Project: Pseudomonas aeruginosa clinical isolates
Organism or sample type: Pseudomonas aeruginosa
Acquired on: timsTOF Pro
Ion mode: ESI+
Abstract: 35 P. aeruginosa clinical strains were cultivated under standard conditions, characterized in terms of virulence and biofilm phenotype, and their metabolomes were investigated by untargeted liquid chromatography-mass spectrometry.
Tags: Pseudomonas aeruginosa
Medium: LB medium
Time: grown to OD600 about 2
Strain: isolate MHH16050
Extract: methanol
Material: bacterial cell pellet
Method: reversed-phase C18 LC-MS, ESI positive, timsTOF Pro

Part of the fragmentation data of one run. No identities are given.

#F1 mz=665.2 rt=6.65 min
mz: 70.7 72.7 84.6 86.6 102.4 129.2 129.3 130.2 133.2 171.0 197.9 215.9 243.8 257.9 275.9 374.4 391.5 665.2
INTENSITY: 16 89 64 100 19 15 34 37 47 11 12 19 57 14 21 13 33 54

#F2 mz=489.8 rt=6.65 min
mz: 70.7 72.7 84.6 86.6 120.3 126.3 130.2 147.1 171.0 181.9 216.9 217.9 228.9 243.9 244.9 262.8 341.2 342.2
INTENSITY: 100 4 6 17 33 6 5 8 7 13 28 5 36 20 17 6 19 6

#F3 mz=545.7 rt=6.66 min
mz: 70.7 72.7 84.6 86.6 102.4 115.4 130.2 143.2 148.1 159.1 197.9 212.9 225.9 243.9 257.9 332.1 356.3 373.4
INTENSITY: 100 9 28 26 7 6 7 5 5 7 9 5 20 21 6 8 6 34

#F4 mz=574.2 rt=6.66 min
mz: 55.8 70.7 72.7 74.7 84.6 84.6 86.6 110.4 115.3 143.1 184.9 187.0 188.0 243.9 257.9 267.8 285.9 367.4
INTENSITY: 3 52 68 11 7 3 12 6 7 17 28 100 9 6 4 11 17 9

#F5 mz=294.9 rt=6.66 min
mz: 56.8 84.6 86.6 103.4 120.3 121.3 129.3 130.2 131.2 149.1 166.0 167.0 186.0 231.8 277.9
INTENSITY: 2 35 3 14 100 5 2 10 4 5 38 3 7 6 2

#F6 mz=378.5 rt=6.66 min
mz: 56.8 70.7 72.7 86.6 91.5 107.4 116.3 117.3 119.3 125.3 136.2 137.2 153.1 155.1 181.0 228.9 234.9 312.1
INTENSITY: 12 59 25 3 35 3 46 3 8 4 100 8 8 5 4 7 11 6

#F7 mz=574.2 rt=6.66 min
mz: 70.7 71.7 72.7 74.7 84.6 85.6 86.6 102.4 115.3 143.1 184.9 187.0 188.0 239.8 243.9 267.8 285.9 367.4
INTENSITY: 56 4 55 10 5 5 8 4 7 20 22 100 10 5 8 23 18 6

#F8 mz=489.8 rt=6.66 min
mz: 70.7 71.7 84.6 84.6 86.6 98.5 102.4 120.3 121.3 147.1 181.9 216.9 228.9 243.9 244.9 341.2 342.2 489.8
INTENSITY: 100 5 11 7 18 6 4 37 6 11 10 33 27 26 21 21 5 4

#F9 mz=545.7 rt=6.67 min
mz: 70.7 72.7 84.6 86.6 101.5 115.4 125.3 130.2 130.2 147.1 159.1 212.9 225.9 243.9 255.9 332.1 356.3 373.4
INTENSITY: 100 5 22 25 5 8 9 9 5 7 6 6 22 29 8 11 6 33

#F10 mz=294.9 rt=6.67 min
mz: 56.8 84.6 103.4 120.3 121.3 130.2 131.2 149.1 166.0 167.0 186.0 231.8
INTENSITY: 2 29 7 100 7 14 4 5 44 4 7 5

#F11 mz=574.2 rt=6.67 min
mz: 55.8 70.7 72.7 74.7 84.6 84.6 86.6 110.4 115.3 143.1 184.9 187.0 188.0 257.9 267.8 268.9 285.9 367.4
INTENSITY: 3 42 60 6 3 3 6 3 7 9 22 100 8 3 13 3 17 5

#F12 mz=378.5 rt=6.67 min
mz: 55.8 56.8 70.7 72.7 86.6 91.5 107.4 110.4 116.3 119.3 136.2 137.2 153.1 155.1 181.0 228.9 234.9 312.1
INTENSITY: 5 9 50 27 5 34 4 5 41 6 100 10 3 4 4 8 13 5

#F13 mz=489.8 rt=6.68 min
mz: 70.7 72.7 84.6 86.6 98.5 120.3 126.3 130.2 147.1 181.9 216.9 217.9 228.9 243.9 244.9 262.8 341.2 342.2
INTENSITY: 100 5 6 9 6 41 5 5 8 12 26 6 23 23 16 7 19 5

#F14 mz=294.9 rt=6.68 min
mz: 56.8 84.6 103.4 120.3 121.3 130.2 131.2 149.1 166.0 167.0 186.0 231.8 277.9
INTENSITY: 2 35 8 100 8 13 5 5 49 4 8 7 3

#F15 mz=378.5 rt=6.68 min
mz: 55.8 56.8 70.7 72.7 91.5 107.4 110.4 116.3 117.3 119.3 125.3 136.2 137.2 153.1 155.1 228.9 234.9 312.1
INTENSITY: 3 8 46 25 27 3 4 44 3 8 4 100 8 3 5 4 15 4

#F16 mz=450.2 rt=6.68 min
mz: 56.8 61.8 70.7 72.7 74.7 84.6 86.6 87.6 98.5 104.4 112.4 116.3 130.3 175.0 185.0 202.9 246.9 316.0
INTENSITY: 26 22 41 10 48 7 19 7 8 100 14 79 30 27 61 48 34 8

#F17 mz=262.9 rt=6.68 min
mz: 56.8 65.7 69.7 70.7 72.7 74.7 84.6 84.6 86.6 91.5 98.5 103.4 105.4 110.4 120.3 136.2 147.1 169.1
INTENSITY: 10 7 8 100 9 8 7 12 62 8 7 11 5 11 51 6 5 6

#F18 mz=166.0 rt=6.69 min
mz: 46.5 85.3 85.5 85.5 85.6 93.5 94.5 103.4 104.4 105.4 120.3 121.3 121.3 123.3 138.2
INTENSITY: 3 9 25 9 6 13 13 16 13 16 100 5 12 10 16

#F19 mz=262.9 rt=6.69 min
mz: 56.8 69.7 70.7 71.7 72.7 74.7 77.6 84.6 84.6 86.6 91.5 98.5 110.4 120.3 129.3 145.2 147.2 158.1
INTENSITY: 15 8 100 6 9 9 7 17 37 76 7 8 11 31 9 7 8 8

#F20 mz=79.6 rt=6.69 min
mz: 47.8 49.8 61.8 62.8 63.7 64.7 79.6
INTENSITY: 5 3 16 7 11 100 26

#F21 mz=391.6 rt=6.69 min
mz: 56.8 70.7 71.7 72.7 84.6 84.6 86.6 101.5 110.4 120.3 121.3 129.3 130.2 147.1 149.1 216.9 243.9 244.9
INTENSITY: 7 100 9 5 9 5 10 5 3 37 5 3 16 27 6 7 68 8

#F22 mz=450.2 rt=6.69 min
mz: 56.8 61.8 70.7 74.7 84.6 84.6 86.6 102.4 104.4 110.4 112.4 116.3 129.3 130.3 175.0 185.0 202.9 246.9
INTENSITY: 18 24 60 41 12 11 30 10 100 19 14 75 10 50 20 72 55 37

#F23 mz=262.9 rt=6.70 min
mz: 69.7 70.7 71.7 72.7 84.6 84.6 86.6 102.4 103.4 110.4 120.3 129.3 130.2 130.3 136.2 145.2 147.2 157.1
INTENSITY: 10 100 3 8 12 27 56 3 3 13 29 8 3 4 3 3 5 4

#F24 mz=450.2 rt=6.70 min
mz: 56.8 61.8 70.7 72.7 74.7 84.6 86.6 104.4 110.4 112.4 116.3 130.3 157.1 175.0 185.0 202.9 246.9 316.0
INTENSITY: 27 21 55 14 43 11 21 100 10 21 48 25 12 18 77 47 33 11

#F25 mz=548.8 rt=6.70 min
mz: 69.7 70.7 72.7 84.6 86.6 87.6 102.4 141.2 148.1 159.1 185.0 186.9 212.9 246.9 271.9 300.0 301.0 343.2
INTENSITY: 7 15 31 21 100 6 20 8 8 12 10 28 6 24 8 23 8 5

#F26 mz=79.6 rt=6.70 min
mz: 47.8 49.8 61.8 62.8 63.7 64.7 79.6
INTENSITY: 18 10 6 6 14 100 32

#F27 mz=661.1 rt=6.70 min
mz: 60.8 70.7 72.7 84.6 86.6 98.5 102.4 157.1 185.0 198.9 214.9 226.9 243.9 294.9 411.8 526.4 572.2 661.1
INTENSITY: 13 100 7 7 13 15 7 37 21 8 9 9 12 7 12 17 12 42

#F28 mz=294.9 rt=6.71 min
mz: 56.8 84.6 102.4 103.4 120.3 121.3 130.2 131.2 149.1 166.0 167.0 186.0 231.8 277.9
INTENSITY: 3 41 2 10 100 9 17 5 6 55 5 9 8 4

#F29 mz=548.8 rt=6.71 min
mz: 69.7 70.7 72.7 84.6 86.6 87.6 102.4 141.2 148.1 159.1 185.0 186.9 212.9 243.9 246.9 271.9 300.0 301.0
INTENSITY: 5 11 23 12 100 6 19 3 11 8 8 27 9 4 22 11 21 4

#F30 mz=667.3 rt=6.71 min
mz: 70.7 72.7 84.6 86.6 95.5 110.4 130.2 141.2 147.1 176.0 220.9 243.9 248.8 277.9 306.0 391.6 419.9 667.3
INTENSITY: 79 24 31 35 14 99 36 49 17 29 30 100 31 21 19 21 58 59

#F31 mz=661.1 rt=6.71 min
mz: 60.8 70.7 72.7 84.6 86.6 120.3 129.3 133.2 157.1 158.1 185.0 226.9 411.8 473.6 526.4 527.4 572.2 661.1
INTENSITY: 7 100 8 8 14 7 7 8 33 6 22 7 16 8 19 7 12 37

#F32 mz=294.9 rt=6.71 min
mz: 56.8 84.6 102.4 103.4 120.3 121.3 130.2 131.2 149.1 166.0 167.0 186.0 231.8 277.9
INTENSITY: 3 39 3 9 100 9 17 6 7 60 5 12 9 6

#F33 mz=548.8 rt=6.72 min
mz: 70.7 72.7 84.6 86.6 87.6 96.5 102.4 141.2 148.1 159.1 185.0 186.9 212.9 246.9 271.9 300.0 301.0 399.7
INTENSITY: 7 18 15 100 7 3 22 3 8 9 10 30 7 22 6 22 3 3

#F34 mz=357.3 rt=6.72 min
mz: 70.7 71.7 72.7 83.6 84.6 84.6 86.6 101.5 115.4 129.3 147.2 196.9 197.9 198.9 225.9 241.9 242.9 243.9
INTENSITY: 100 6 6 4 12 5 16 4 15 4 3 4 8 3 8 9 9 3

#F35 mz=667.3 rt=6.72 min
mz: 70.7 84.6 86.6 95.5 110.4 130.2 141.2 147.1 176.0 220.9 243.9 248.8 277.9 306.0 391.6 419.9 420.9 667.3
INTENSITY: 69 24 26 14 100 19 47 11 20 20 95 38 22 33 27 63 14 57

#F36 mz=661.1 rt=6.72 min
mz: 60.8 70.7 72.7 84.6 86.6 98.5 157.1 185.0 198.9 226.9 243.9 411.8 473.6 526.4 527.4 572.2 573.2 661.1
INTENSITY: 9 100 5 5 12 5 28 24 4 7 6 10 7 12 5 6 6 31

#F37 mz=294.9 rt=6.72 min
mz: 56.8 84.6 103.4 120.3 121.3 130.2 131.2 149.1 166.0 167.0 186.0 231.8 277.9
INTENSITY: 3 37 10 100 9 15 4 6 53 5 8 5 3

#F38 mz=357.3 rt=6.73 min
mz: 70.7 71.7 72.7 83.6 84.6 84.6 86.6 115.4 116.4 129.3 132.3 196.9 197.9 225.9 241.9 242.9 243.9 259.9
INTENSITY: 100 5 7 3 18 8 15 16 2 3 4 5 11 8 15 8 3 5

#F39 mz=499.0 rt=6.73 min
mz: 70.7 71.7 84.6 86.6 127.3 128.3 133.2 155.1 172.0 178.9 189.9 212.9 229.9 230.9 239.9 267.9
INTENSITY: 85 6 3 6 21 2 5 28 6 3 4 6 100 10 4 3

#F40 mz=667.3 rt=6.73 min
mz: 70.7 72.7 84.6 86.6 110.4 130.2 141.2 147.1 176.0 220.9 243.9 248.8 277.9 306.0 391.6 419.9 420.9 667.3
INTENSITY: 65 21 28 23 100 18 78 21 36 27 99 42 35 37 32 85 19 69

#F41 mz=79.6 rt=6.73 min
mz: 46.8 47.8 49.8 61.8 62.7 63.7 64.7 79.6
INTENSITY: 11 9 5 9 11 11 100 25

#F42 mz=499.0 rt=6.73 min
mz: 70.7 86.6 127.3 133.2 155.1 189.9 212.9 229.9 230.9 239.9 267.9
INTENSITY: 33 5 10 3 29 2 3 100 8 4 3

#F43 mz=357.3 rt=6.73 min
mz: 61.8 70.7 71.7 72.7 83.6 84.6 84.6 86.6 101.5 115.4 132.3 196.9 197.9 225.9 241.9 242.9 243.9 259.9
INTENSITY: 3 100 3 4 3 17 4 17 3 16 3 6 12 12 10 10 4 4

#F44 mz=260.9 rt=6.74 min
mz: 70.7 77.6 79.6 84.6 86.6 91.5 98.5 105.4 107.4 113.4 136.2 147.1 153.1 154.1 155.1 196.9 232.9 260.9
INTENSITY: 65 12 6 7 10 11 16 6 100 6 60 5 7 12 22 6 7 17

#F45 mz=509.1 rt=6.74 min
mz: 70.7 72.7 84.6 86.6 91.5 98.5 110.4 119.3 136.2 169.1 197.0 226.9 232.9 260.9 344.2 407.8 419.9 509.1
INTENSITY: 100 24 6 14 7 7 29 6 31 17 21 8 20 13 16 6 6 8

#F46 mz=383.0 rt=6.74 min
mz: 56.8 70.7 83.6 84.6 84.6 86.6 93.5 101.5 102.4 110.4 120.3 129.3 147.2 167.0 194.9 216.9 243.9 265.9
INTENSITY: 13 100 5 20 10 6 6 6 13 31 6 6 7 6 5 5 7 5

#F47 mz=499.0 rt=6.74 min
mz: 70.7 86.6 127.3 133.2 155.1 212.9 229.9 230.9 239.9 267.9
INTENSITY: 24 4 8 2 26 3 100 9 5 3

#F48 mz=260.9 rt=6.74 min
mz: 68.7 70.7 77.6 86.6 91.5 98.5 105.4 107.4 108.4 113.4 129.3 136.2 137.2 154.1 155.1 164.0 232.9 260.9
INTENSITY: 7 87 10 8 12 6 8 100 5 10 4 56 3 12 26 3 6 16

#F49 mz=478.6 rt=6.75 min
mz: 56.8 69.7 70.7 74.7 84.6 86.6 101.5 125.3 150.1 151.1 157.1 167.0 168.0 185.0 213.8 228.9 229.9 248.8
INTENSITY: 12 22 56 32 6 5 6 3 25 24 16 3 22 5 35 100 15 21

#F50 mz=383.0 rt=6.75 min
mz: 56.8 70.7 84.6 84.6 86.6 101.5 102.4 110.4 120.3 129.3 147.2 167.0 177.9 194.9 195.9 216.9 243.9 258.9
INTENSITY: 14 100 32 18 6 5 14 23 6 8 9 12 5 7 9 10 14 5

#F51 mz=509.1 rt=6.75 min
mz: 70.7 71.7 72.7 84.6 86.6 91.5 110.4 119.3 136.2 169.1 196.9 226.9 232.9 260.9 310.0 344.2 391.6 509.1
INTENSITY: 100 5 16 6 29 10 88 7 39 16 17 21 14 16 6 18 11 14

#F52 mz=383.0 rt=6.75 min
mz: 56.8 70.7 84.6 84.6 101.5 102.4 110.4 120.3 129.3 130.3 147.2 167.0 177.9 185.0 194.9 195.9 216.9 243.9
INTENSITY: 9 100 30 19 7 25 19 7 9 6 14 20 7 8 8 16 10 26

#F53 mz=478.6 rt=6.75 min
mz: 56.8 69.7 70.7 74.7 84.6 86.6 124.3 150.1 151.1 157.1 168.0 187.9 204.9 213.8 214.8 228.9 229.9 248.8
INTENSITY: 12 18 51 33 4 4 4 19 22 16 24 3 3 32 5 100 12 20

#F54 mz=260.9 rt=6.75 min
mz: 68.7 70.7 77.6 82.6 91.5 98.5 105.4 107.4 108.4 113.4 136.2 137.2 147.1 154.1 155.1 197.0 232.9 260.9
INTENSITY: 9 91 8 5 9 13 10 100 9 6 70 6 5 18 33 6 6 18

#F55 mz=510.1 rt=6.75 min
mz: 70.7 72.7 83.6 84.6 86.6 110.4 111.4 136.2 169.1 196.9 226.9 232.9 246.9 260.9 344.2 391.6 419.9 510.1
INTENSITY: 45 10 8 8 30 100 5 22 12 10 25 10 5 12 13 11 10 39

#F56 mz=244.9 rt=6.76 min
mz: 56.8 69.7 70.7 70.7 84.6 86.6 87.6 93.5 120.3 130.2
INTENSITY: 3 6 2 32 9 100 6 2 10 3

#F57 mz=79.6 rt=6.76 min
mz: 46.8 47.8 49.8 61.8 63.7 64.7 79.6
INTENSITY: 4 5 6 11 9 100 46

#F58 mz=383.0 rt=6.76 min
mz: 56.8 70.7 84.6 84.6 102.4 110.4 115.3 120.3 129.3 130.3 147.2 167.0 177.9 185.0 194.9 195.9 216.9 243.9
INTENSITY: 17 100 25 24 26 12 9 9 15 8 19 30 12 9 14 21 18 42

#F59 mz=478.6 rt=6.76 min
mz: 56.8 69.7 70.7 74.7 84.6 86.6 113.4 124.3 125.3 150.1 151.1 157.1 168.0 213.8 214.8 228.9 229.9 248.8
INTENSITY: 10 19 44 23 4 3 3 4 3 20 27 15 17 35 3 100 12 20

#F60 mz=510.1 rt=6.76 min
mz: 70.7 72.7 83.6 84.6 86.6 93.5 110.4 111.4 136.2 196.9 208.9 226.9 232.9 260.9 344.2 391.6 419.9 510.1
INTENSITY: 23 4 6 5 32 3 100 4 9 5 4 29 4 3 4 10 9 33

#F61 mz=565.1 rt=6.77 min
mz: 56.8 70.7 74.7 84.6 84.6 86.6 102.4 169.1 181.0 190.9 206.9 208.9 232.9 260.9 336.2 356.2 357.3 442.1
INTENSITY: 15 100 7 26 7 16 10 9 14 20 15 8 32 8 10 48 7 11

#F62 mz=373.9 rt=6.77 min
mz: 56.8 70.7 71.7 72.7 74.7 84.6 84.6 85.6 86.6 110.4 120.3 127.3 129.3 130.3 130.3 136.2 155.1 173.0
INTENSITY: 17 100 9 26 7 50 54 11 38 19 14 9 34 7 17 11 14 8

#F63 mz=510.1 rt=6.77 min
mz: 70.7 72.7 84.6 86.6 110.4 111.4 136.2 169.1 196.9 208.9 226.9 227.9 232.9 260.9 344.2 391.6 419.9 510.1
INTENSITY: 12 4 4 23 100 4 6 5 7 5 61 5 5 6 6 7 6 30

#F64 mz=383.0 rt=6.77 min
mz: 56.8 70.7 71.7 84.6 84.6 102.4 110.4 120.3 129.3 130.3 147.2 167.0 177.9 185.0 194.9 195.9 216.9 243.9
INTENSITY: 14 100 6 27 21 16 6 11 11 5 17 16 6 6 10 14 13 26

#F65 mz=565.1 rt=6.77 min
mz: 56.8 70.7 74.7 84.6 86.6 102.4 120.3 169.1 181.0 190.9 206.9 208.9 232.9 291.9 336.2 356.2 357.3 442.1
INTENSITY: 21 100 8 20 12 9 7 7 14 19 15 7 17 7 12 42 8 11

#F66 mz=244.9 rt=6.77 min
mz: 57.8 69.7 70.7 84.6 84.6 86.6 87.6 98.5 103.4 120.3 130.2 132.3
INTENSITY: 2 11 11 7 4 100 5 3 2 3 3 2

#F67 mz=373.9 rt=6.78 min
mz: 56.8 70.7 72.7 77.6 84.6 84.6 86.6 87.6 102.4 110.4 116.3 127.3 129.3 136.2 155.1 156.1 171.0 322.5
INTENSITY: 9 100 24 7 35 49 29 8 14 20 10 14 43 17 11 8 10 8

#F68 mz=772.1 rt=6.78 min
mz: 56.8 70.7 84.6 84.6 102.4 115.3 147.2 177.9 185.0 195.9 216.9 243.9 276.9 489.8 490.9 706.3 707.3 772.1
INTENSITY: 13 100 11 8 26 10 13 14 12 14 12 21 11 17 8 22 11 86

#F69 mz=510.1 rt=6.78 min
mz: 69.7 70.7 83.6 84.6 86.6 110.4 111.4 136.2 196.9 208.9 226.9 227.9 232.9 260.9 344.2 391.6 419.9 510.1
INTENSITY: 3 7 5 5 24 100 6 4 3 5 65 5 4 4 4 10 9 32

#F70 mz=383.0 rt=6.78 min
mz: 56.8 70.7 84.6 84.6 102.4 110.4 115.3 120.3 129.3 130.3 147.2 167.0 177.9 185.0 194.9 195.9 216.9 243.9
INTENSITY: 17 100 26 21 18 5 6 10 11 5 16 20 8 6 12 13 12 25

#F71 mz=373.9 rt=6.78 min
mz: 56.8 69.7 70.7 71.7 72.7 84.6 84.6 86.6 102.4 110.4 129.3 130.2 130.3 147.2 155.1 167.0 194.9 243.9
INTENSITY: 21 9 100 5 15 28 35 30 11 7 21 8 5 6 7 8 9 7

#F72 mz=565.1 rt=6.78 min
mz: 56.8 70.7 84.6 86.6 102.4 169.1 181.0 190.9 198.9 206.9 208.9 232.9 244.8 336.2 356.2 357.3 442.1 481.7
INTENSITY: 14 100 18 22 10 9 17 16 13 13 10 21 7 13 43 8 12 12

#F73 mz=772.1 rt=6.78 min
mz: 56.8 70.7 84.6 102.4 115.3 129.3 147.2 167.0 177.9 185.0 195.9 216.9 243.9 276.9 489.8 706.3 707.3 772.1
INTENSITY: 20 100 15 31 15 10 12 17 23 15 39 13 30 11 18 28 11 91

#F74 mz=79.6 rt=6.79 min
mz: 47.8 61.7 61.8 62.8 63.7 64.7 79.6
INTENSITY: 16 2 10 5 7 100 32
